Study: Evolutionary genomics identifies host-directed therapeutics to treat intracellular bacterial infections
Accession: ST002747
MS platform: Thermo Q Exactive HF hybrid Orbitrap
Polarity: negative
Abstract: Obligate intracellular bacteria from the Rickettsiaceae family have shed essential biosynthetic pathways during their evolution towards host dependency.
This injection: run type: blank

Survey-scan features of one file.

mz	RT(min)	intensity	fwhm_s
814.3834	6.49	1.0e5	5
223.0280	6.49	9.5e4	4
802.3565	6.49	7.3e4	3
826.4006	6.49	1.4e5	4
1116.2640	6.49	1.4e5	4
545.4584	6.49	9.5e4	5
724.3433	6.49	6.6e4	5
606.3773	6.50	1.0e5	4
239.0597	6.50	6.6e4	6
858.3647	6.50	1.6e5	5
753.3655	6.50	1.3e5	4
731.3725	6.50	8.9e4	3
301.7878	6.50	1.0e5	8
735.3759	6.50	8.5e4	5
416.0219	6.50	7.2e4	9
640.5251	6.50	6.9e4	10
839.3945	6.50	6.5e4	4
537.4894	6.51	9.6e4	5
373.2598	6.51	6.6e4	5
626.5095	6.53	6.7e4	8
536.3961	6.53	7.1e4	6
870.4455	6.54	9.9e4	6
501.4320	6.54	1.3e5	5
885.4371	6.54	1.1e5	7
846.6246	6.54	8.2e4	4
612.5329	6.54	7.1e4	7
426.9825	6.54	6.8e4	12
423.2758	6.57	7.8e4	10
668.5562	6.57	7.0e4	2
736.3677	6.57	1.2e5	5
793.3931	6.58	1.5e5	4
844.3900	6.58	1.0e5	3
823.6188	6.58	9.2e4	13
730.3974	6.58	7.5e4	4
790.4802	6.59	6.8e4	8
811.3635	6.60	1.8e5	4
841.4106	6.60	8.4e4	2
867.4262	6.61	2.8e5	9
390.2946	6.61	7.6e4	8
239.1287	6.62	7.8e4	2
368.2469	6.63	2.9e5	6
633.3437	6.63	1.6e5	2
748.4332	6.63	1.3e5	2
700.4145	6.63	9.7e4	4
353.3424	6.64	1.9e5	4
483.3278	6.64	1.5e5	6
495.4786	6.64	2.3e5	3
266.1513	6.64	2.1e5	6
375.2754	6.64	2.0e5	6
337.3113	6.64	1.8e5	2
434.3383	6.64	1.7e5	6
481.4260	6.64	1.7e5	2
571.4980	6.64	1.7e5	7
523.4737	6.64	1.6e5	3
381.2317	6.64	1.5e5	5
267.1436	6.64	1.1e5	3
416.3100	6.65	2.7e5	93
405.3043	6.65	2.4e5	5
613.5248	6.65	2.2e5	4
221.1543	6.65	2.1e5	8
242.1761	6.65	2.0e5	6
581.5270	6.65	1.9e5	4
397.2264	6.65	1.8e5	4
337.2057	6.65	1.6e5	3
758.2515	6.65	1.3e5	3
469.2115	6.65	1.3e5	5
645.5315	6.66	2.9e5	5
850.4363	6.66	2.7e5	2
864.4518	6.66	2.6e5	6
405.2680	6.66	2.6e5	4
681.5668	6.66	2.4e5	4
852.4508	6.66	2.3e5	6
838.3091	6.66	2.2e5	7
869.4428	6.66	1.9e5	5
805.6252	6.66	1.9e5	5
621.4737	6.66	1.9e5	5
498.3081	6.66	1.6e5	4
353.2160	6.66	1.4e5	4
369.3011	6.66	1.3e5	6
508.3722	6.66	1.2e5	4
528.4506	6.66	2.9e5	4
339.3268	6.66	2.9e5	4
558.3296	6.66	2.7e5	5
962.5987	6.66	2.4e5	4
397.3324	6.66	2.1e5	4
425.3640	6.66	2.1e5	3
672.4167	6.66	2.0e5	6
453.3952	6.66	1.9e5	4
465.3044	6.66	1.6e5	6
305.0230	6.66	1.6e5	6
455.0137	6.66	1.6e5	6
387.0263	6.66	1.4e5	7
226.0901	6.66	1.2e5	6
277.1822	6.66	9.5e4	4
311.2957	6.67	2.8e5	5
459.3271	6.67	2.7e5	6
499.4530	6.67	2.5e5	2
625.5056	6.67	2.5e5	6
262.0209	6.67	2.3e5	4
646.5348	6.67	2.0e5	4
